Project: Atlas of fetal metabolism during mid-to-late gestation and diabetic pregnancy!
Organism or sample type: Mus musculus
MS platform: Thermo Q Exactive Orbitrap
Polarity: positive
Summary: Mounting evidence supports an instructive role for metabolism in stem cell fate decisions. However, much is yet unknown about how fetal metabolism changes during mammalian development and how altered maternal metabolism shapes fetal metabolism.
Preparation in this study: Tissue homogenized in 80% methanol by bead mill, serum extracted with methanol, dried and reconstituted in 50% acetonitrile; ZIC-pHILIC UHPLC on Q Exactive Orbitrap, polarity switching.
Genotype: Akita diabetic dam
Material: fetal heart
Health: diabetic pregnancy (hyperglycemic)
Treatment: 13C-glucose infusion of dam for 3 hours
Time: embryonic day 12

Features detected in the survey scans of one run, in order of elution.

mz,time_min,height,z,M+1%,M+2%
154.044,6.31,3.9e4,-,-,-
85.028,6.31,3.5e4,-,-,-
160.187,6.36,2.2e5,-,-,-
167.154,6.36,1.2e5,-,-,-
122.117,6.36,1.2e5,-,-,-
160.124,6.36,1.1e5,-,-,-
139.017,6.36,5.5e4,-,-,-
252.143,6.36,4.3e4,-,-,-
183.043,6.36,4.3e4,-,-,-
360.211,6.36,4.0e4,-,-,-
103.039,6.36,2.0e4,-,-,-
269.039,6.42,1.9e5,-,-,-
160.157,6.42,1.9e5,-,-,-
199.036,6.42,1.8e5,-,-,-
262.128,6.42,1.5e5,-,-,-
383.216,6.42,6.8e4,-,-,-
480.126,6.42,6.5e4,-,-,-
144.101,6.42,5.9e4,-,-,-
291.020,6.42,4.6e4,-,-,-
104.059,6.42,2.5e4,-,-,-
162.170,6.47,1.8e5,-,-,-
408.142,6.47,1.1e5,-,-,-
144.063,6.47,1.0e5,-,-,-
342.201,6.47,4.7e4,-,-,-
357.212,6.47,4.7e4,-,-,-
390.131,6.47,4.6e4,-,-,-
430.124,6.47,3.9e4,-,-,-
300.308,6.47,2.2e4,-,-,-
168.076,6.53,1.9e5,-,-,-
209.072,6.53,1.0e5,-,-,-
413.096,6.53,9.9e4,-,-,-
202.069,6.53,6.4e4,-,-,-
220.081,6.53,5.9e4,-,-,-
212.115,6.53,5.6e4,-,-,-
210.076,6.53,4.6e4,-,-,-
292.035,6.53,4.6e4,-,-,-
145.049,6.53,4.3e4,-,-,-
158.081,6.53,3.9e4,-,-,-
238.092,6.53,3.5e4,-,-,-
755.214,6.53,3.1e4,-,-,-
246.133,6.53,2.8e4,-,-,-
150.058,6.53,2.7e4,-,-,-
260.073,6.53,2.7e4,-,-,-
205.085,6.53,2.1e4,-,-,-
717.059,6.58,1.5e5,-,-,-
709.070,6.58,1.3e5,-,-,-
256.165,6.58,1.2e5,1,13,-
186.106,6.58,1.2e5,1,19,20
322.106,6.58,1.1e5,-,-,-
204.117,6.58,9.0e4,-,-,-
248.112,6.58,7.8e4,-,-,-
669.178,6.58,7.1e4,1,39,-
289.048,6.58,6.6e4,-,-,-
356.090,6.58,6.6e4,-,-,-
400.116,6.58,5.8e4,-,-,-
220.117,6.58,5.4e4,-,-,-
718.020,6.58,5.3e4,-,-,-
144.065,6.58,4.6e4,-,-,-
212.078,6.58,4.6e4,-,-,-
129.066,6.58,4.4e4,-,-,-
307.058,6.58,3.8e4,-,-,-
206.062,6.58,3.2e4,-,-,-
244.117,6.58,3.2e4,-,-,-
266.123,6.58,3.2e4,-,-,-
504.322,6.58,3.1e4,-,-,-
204.086,6.58,2.8e4,-,-,-
218.044,6.58,2.6e4,-,-,-
329.004,6.58,2.3e4,-,-,-
152.128,6.58,2.2e4,-,-,-
596.074,6.58,2.1e4,-,-,-
212.061,6.64,2.0e5,-,-,-
212.086,6.64,1.6e5,-,-,-
189.106,6.64,1.6e5,-,-,-
200.112,6.64,1.3e5,-,-,-
256.120,6.64,1.1e5,-,-,-
287.134,6.64,1.1e5,-,-,-
261.137,6.64,9.8e4,-,-,-
332.074,6.64,7.4e4,-,-,-
171.096,6.64,5.7e4,-,-,-
195.087,6.64,5.2e4,-,-,-
264.107,6.64,4.9e4,-,-,-
206.133,6.64,4.7e4,-,-,-
244.048,6.64,4.4e4,-,-,-
228.122,6.64,4.0e4,-,-,-
499.225,6.64,3.1e4,-,-,-
365.206,6.64,2.4e4,-,-,-
191.110,6.64,2.3e4,-,-,-
149.128,6.64,2.3e4,-,-,-
190.049,6.64,2.2e4,-,-,-
193.133,6.64,2.1e4,-,-,-
135.066,6.64,2.0e4,-,-,-
226.107,6.64,1.8e4,-,-,-
350.101,6.64,1.7e4,-,-,-
254.114,6.69,2.2e5,-,-,-
286.114,6.69,1.2e5,-,-,-
257.124,6.69,9.0e4,-,-,-
574.093,6.69,7.8e4,-,-,-
120.078,6.69,7.3e4,-,-,-
212.136,6.69,6.6e4,-,-,-
493.204,6.69,6.3e4,1,51,-
440.204,6.69,5.8e4,-,-,-
485.176,6.69,4.2e4,1,51,-
463.194,6.69,4.0e4,-,-,-
216.086,6.69,3.2e4,-,-,-
469.214,6.69,2.1e4,-,-,-
618.181,6.69,1.8e4,-,-,-
194.065,6.69,1.7e4,-,-,-
120.030,6.74,1.6e5,-,-,-
277.099,6.74,1.5e5,1,27,17
212.012,6.74,1.5e5,-,-,-
280.109,6.74,1.4e5,-,-,-
307.109,6.74,1.3e5,1,29,-
164.029,6.74,1.3e5,-,-,-
515.187,6.74,1.1e5,1,43,30
208.078,6.74,1.1e5,1,22,-
275.092,6.74,1.1e5,-,-,-
212.081,6.74,8.9e4,1,21,-
320.073,6.74,8.8e4,-,-,-
276.095,6.74,8.1e4,-,-,-
120.060,6.74,7.1e4,-,-,-
204.097,6.74,6.9e4,-,-,-
310.112,6.74,6.2e4,-,-,-
246.180,6.74,6.0e4,-,-,-
521.206,6.74,5.9e4,-,-,-
221.042,6.74,5.8e4,-,-,-
314.083,6.74,5.3e4,-,-,-
382.199,6.74,5.0e4,-,-,-
209.068,6.74,4.9e4,-,-,-
416.155,6.74,4.9e4,-,-,-
205.118,6.74,4.8e4,-,-,-
235.100,6.74,4.4e4,-,-,-
309.116,6.74,4.2e4,-,-,-
771.209,6.74,4.2e4,-,-,-
292.102,6.74,3.7e4,-,-,-
326.093,6.74,3.6e4,-,-,-
236.103,6.74,3.5e4,-,-,-
321.077,6.74,3.5e4,-,-,-
375.116,6.74,3.1e4,-,-,-
278.018,6.74,2.9e4,-,-,-
290.063,6.74,2.8e4,-,-,-
142.086,6.74,2.7e4,-,-,-
502.274,6.74,2.5e4,-,-,-
186.123,6.74,2.4e4,-,-,-
251.054,6.74,1.9e4,-,-,-
466.204,6.74,1.9e4,-,-,-
193.094,6.79,1.5e5,-,-,-
213.094,6.79,1.4e5,-,-,-
444.150,6.79,1.1e5,-,-,-
358.196,6.79,1.0e5,-,-,-
234.096,6.79,9.9e4,-,-,-
142.047,6.79,8.7e4,-,-,-
237.076,6.79,8.6e4,-,-,-
330.138,6.79,6.7e4,-,-,-
563.549,6.79,6.2e4,-,-,-
176.128,6.79,6.2e4,-,-,-
240.117,6.79,5.0e4,-,-,-
219.026,6.79,4.9e4,-,-,-
237.107,6.79,4.6e4,-,-,-
302.144,6.79,4.3e4,-,-,-
362.100,6.79,4.2e4,-,-,-
406.130,6.79,4.2e4,-,-,-
210.085,6.79,3.7e4,-,-,-
198.043,6.79,3.7e4,-,-,-
260.171,6.79,3.5e4,-,-,-
219.097,6.79,3.0e4,-,-,-
414.139,6.79,3.0e4,-,-,-
429.170,6.79,2.6e4,-,-,-
290.170,6.79,2.6e4,-,-,-
296.257,6.79,2.2e4,-,-,-
300.128,6.79,2.0e4,-,-,-
487.278,6.79,2.0e4,-,-,-
120.031,6.85,1.8e5,-,-,-
236.072,6.85,1.7e5,-,-,-
120.100,6.85,1.6e5,-,-,-
120.069,6.85,1.2e5,-,-,-
249.036,6.85,1.2e5,-,-,-
124.087,6.85,1.0e5,-,-,-
735.232,6.85,8.6e4,1,47,-
121.063,6.85,8.5e4,-,-,-
120.048,6.85,7.7e4,-,-,-
212.052,6.85,7.1e4,-,-,-
405.067,6.85,6.4e4,-,-,-
245.074,6.85,6.4e4,-,-,-
231.097,6.85,6.1e4,-,-,-
245.112,6.85,5.8e4,-,-,-
120.084,6.85,5.6e4,-,-,-
176.091,6.85,5.5e4,-,-,-
502.143,6.85,4.9e4,-,-,-
274.186,6.85,4.8e4,-,-,-
189.086,6.85,4.7e4,-,-,-
401.336,6.85,4.1e4,-,-,-
212.120,6.85,3.9e4,-,-,-
212.111,6.85,3.9e4,-,-,-
345.187,6.85,3.4e4,-,-,-
252.047,6.85,2.8e4,-,-,-
232.120,6.85,2.7e4,-,-,-
174.076,6.85,2.5e4,-,-,-
302.134,6.85,2.5e4,-,-,-
284.285,6.85,2.4e4,-,-,-
208.088,6.85,2.3e4,-,-,-
439.209,6.85,2.0e4,-,-,-
298.273,6.85,1.6e4,-,-,-
212.128,6.90,2.1e5,1,8,-
212.105,6.90,1.7e5,-,-,-
210.097,6.90,1.2e5,-,-,-
120.050,6.90,1.2e5,-,-,-
146.165,6.90,1.0e5,-,-,-
401.213,6.90,9.1e4,-,-,-
223.092,6.90,6.2e4,-,-,-
294.117,6.90,5.8e4,-,-,-
338.181,6.90,5.5e4,-,-,-
360.148,6.90,4.9e4,-,-,-
120.059,6.90,4.8e4,-,-,-
231.117,6.90,4.2e4,-,-,-
212.139,6.90,3.8e4,-,-,-
164.066,6.90,3.6e4,-,-,-
286.157,6.90,2.8e4,-,-,-
300.137,6.90,2.8e4,-,-,-
298.096,6.90,2.4e4,-,-,-
383.085,6.95,2.1e5,1,12,-
773.075,6.95,1.8e5,-,-,-
280.091,6.95,1.6e5,-,-,-
523.046,6.95,1.4e5,-,-,-
620.122,6.95,1.4e5,-,-,-
398.032,6.95,1.3e5,-,-,-
332.090,6.95,8.3e4,-,-,-
314.146,6.95,7.9e4,-,-,-
346.105,6.95,5.4e4,-,-,-
273.017,6.95,4.9e4,-,-,-
775.069,6.95,4.0e4,-,-,-
153.138,6.95,3.4e4,-,-,-
432.236,6.95,2.2e4,-,-,-
157.080,6.95,2.0e4,-,-,-
247.139,7.00,6.3e4,-,-,-
219.133,7.00,5.8e4,-,-,-
196.060,7.00,4.6e4,-,-,-
284.079,7.00,3.3e4,-,-,-
229.085,7.00,3.2e4,-,-,-
170.057,7.06,2.2e5,-,-,-
315.148,7.06,2.2e5,1,14,15
336.086,7.06,1.9e5,-,-,-
174.087,7.06,1.1e5,-,-,-
312.138,7.06,8.8e4,-,-,-
751.092,7.06,8.6e4,-,-,-
361.086,7.06,8.3e4,-,-,-
104.107,7.11,2.1e5,-,-,-
258.087,7.11,2.0e5,-,-,-
126.026,7.11,1.6e5,-,-,-
126.002,7.11,1.6e5,-,-,-
469.196,7.11,1.1e5,-,-,-
446.157,7.11,1.1e5,-,-,-
110.007,7.11,9.9e4,-,-,-
86.060,7.11,7.3e4,-,-,-
503.060,7.11,6.2e4,-,-,-
337.108,7.11,5.1e4,-,-,-
633.152,7.11,4.9e4,-,-,-
114.055,7.11,4.1e4,-,-,-
71.072,7.11,4.0e4,-,-,-
246.021,7.11,3.9e4,-,-,-
169.044,7.11,3.7e4,-,-,-
132.045,7.11,2.9e4,-,-,-
262.102,7.16,2.2e5,-,-,-
127.019,7.16,1.9e5,-,-,-
283.109,7.16,1.3e5,-,-,-
98.984,7.16,1.1e5,-,-,-
257.079,7.16,1.1e5,-,-,-
86.096,7.16,8.4e4,-,-,-
515.211,7.16,7.6e4,-,-,-
71.073,7.16,7.5e4,-,-,-
508.138,7.16,6.6e4,-,-,-
252.033,7.16,5.5e4,-,-,-
590.111,7.21,2.3e5,1,31,-
258.083,7.21,2.2e5,-,-,-
715.126,7.21,1.4e5,-,-,-
126.059,7.21,1.3e5,-,-,-
258.048,7.21,1.3e5,-,-,-
126.013,7.21,7.8e4,-,-,-
91.286,7.21,7.6e4,-,-,-
593.121,7.21,7.1e4,-,-,-
259.069,7.21,6.4e4,-,-,-
563.549,7.21,6.4e4,-,-,-
965.153,7.21,5.3e4,-,-,-
452.177,7.21,5.3e4,-,-,-
468.107,7.26,1.0e5,-,-,-
143.045,7.26,5.5e4,-,-,-
90.046,7.31,1.1e5,-,-,-
87.079,7.31,1.1e5,-,-,-
72.056,7.31,1.0e5,-,-,-
131.081,7.31,7.6e4,-,-,-
272.090,7.31,6.7e4,-,-,-
91.052,7.31,5.3e4,-,-,-
73.790,7.31,4.9e4,-,-,-
272.079,7.36,1.5e5,-,-,-
134.077,7.36,1.5e5,-,-,-
258.215,7.36,1.4e5,-,-,-
147.067,7.36,1.3e5,-,-,-
90.045,7.36,1.2e5,-,-,-
485.069,7.36,1.1e5,-,-,-
90.032,7.36,9.5e4,-,-,-
405.208,7.36,8.0e4,-,-,-
102.128,7.36,6.1e4,-,-,-
217.129,7.36,5.6e4,-,-,-
249.155,7.36,4.9e4,-,-,-
93.055,7.36,4.0e4,-,-,-
129.066,7.41,1.9e5,-,-,-
789.127,7.41,1.5e5,-,-,-
147.051,7.41,1.2e5,-,-,-
522.119,7.41,9.8e4,-,-,-
610.083,7.41,8.1e4,-,-,-
130.033,7.41,7.9e4,-,-,-
136.061,7.41,7.7e4,-,-,-
189.123,7.41,6.2e4,-,-,-
914.141,7.41,6.2e4,-,-,-
278.145,7.41,5.8e4,-,-,-
278.099,7.41,5.6e4,-,-,-
102.091,7.41,3.6e4,-,-,-
101.071,7.47,2.1e5,-,-,-
146.165,7.47,9.8e4,-,-,-
73.790,7.47,9.6e4,-,-,-
559.156,7.47,9.6e4,-,-,-
542.066,7.47,6.6e4,-,-,-
92.017,7.47,6.2e4,-,-,-
87.056,7.47,4.4e4,-,-,-
257.149,7.47,3.7e4,-,-,-
296.154,7.47,3.5e4,-,-,-
147.064,7.52,1.9e5,-,-,-
123.055,7.52,1.9e5,-,-,-
147.088,7.52,1.7e5,-,-,-
171.076,7.52,1.5e5,-,-,-
147.085,7.52,9.1e4,-,-,-
367.149,7.52,8.4e4,-,-,-
149.103,7.52,7.3e4,-,-,-
238.091,7.52,7.2e4,-,-,-
130.066,7.52,6.8e4,-,-,-
274.122,7.52,6.4e4,-,-,-
413.088,7.52,5.6e4,-,-,-
323.144,7.52,5.1e4,-,-,-
116.034,7.52,4.2e4,-,-,-
86.051,7.52,3.5e4,-,-,-
270.108,7.52,3.2e4,-,-,-
268.102,7.57,1.4e5,-,-,-
169.058,7.57,1.4e5,-,-,-
321.114,7.57,1.3e5,-,-,-
155.042,7.57,1.0e5,-,-,-
397.093,7.57,6.9e4,-,-,-
272.171,7.57,6.6e4,-,-,-
168.032,7.57,6.5e4,-,-,-
344.147,7.57,4.1e4,-,-,-
725.194,7.57,3.6e4,-,-,-
112.050,7.57,3.3e4,-,-,-
212.084,7.62,1.4e5,-,-,-
152.073,7.62,1.4e5,-,-,-
270.063,7.62,1.2e5,1,31,-
220.081,7.62,7.4e4,-,-,-
130.011,7.62,6.0e4,-,-,-
167.033,7.62,5.1e4,-,-,-
173.091,7.62,5.0e4,-,-,-
156.098,7.62,2.9e4,-,-,-
142.086,7.62,2.3e4,-,-,-
330.072,7.67,1.3e5,-,-,-
152.047,7.67,1.1e5,-,-,-
212.105,7.67,1.1e5,-,-,-
295.112,7.67,7.9e4,-,-,-
273.074,7.67,6.5e4,-,-,-
212.115,7.67,5.6e4,-,-,-
125.071,7.67,4.7e4,-,-,-
98.982,7.67,4.6e4,-,-,-
219.097,7.67,4.5e4,-,-,-
212.137,7.67,4.4e4,-,-,-
265.023,7.72,1.2e5,-,-,-
519.177,7.72,9.0e4,-,-,-
310.055,7.72,8.9e4,-,-,-
266.122,7.72,8.0e4,-,-,-
315.142,7.72,7.8e4,-,-,-
157.074,7.72,5.6e4,-,-,-
195.087,7.72,5.5e4,-,-,-
318.129,7.72,5.1e4,-,-,-
330.140,7.72,5.0e4,-,-,-
276.083,7.72,4.8e4,-,-,-
316.161,7.72,3.8e4,-,-,-
240.142,7.72,3.6e4,-,-,-
359.147,7.78,2.1e5,-,-,-
293.091,7.78,1.8e5,-,-,-
436.130,7.78,1.3e5,-,-,-
361.182,7.78,1.3e5,-,-,-
184.271,7.78,1.2e5,-,-,-
441.146,7.78,1.1e5,-,-,-
301.142,7.78,8.2e4,-,-,-
361.154,7.78,8.1e4,-,-,-
296.090,7.78,6.7e4,-,-,-
105.074,7.78,6.5e4,-,-,-
657.272,7.78,6.2e4,-,-,-
595.157,7.78,5.1e4,-,-,-
217.106,7.78,4.9e4,-,-,-
439.140,7.78,4.8e4,-,-,-
146.117,7.78,4.8e4,-,-,-
71.072,7.78,3.8e4,-,-,-
629.251,7.83,1.5e5,-,-,-
360.149,7.83,1.4e5,-,-,-
437.133,7.83,1.2e5,-,-,-
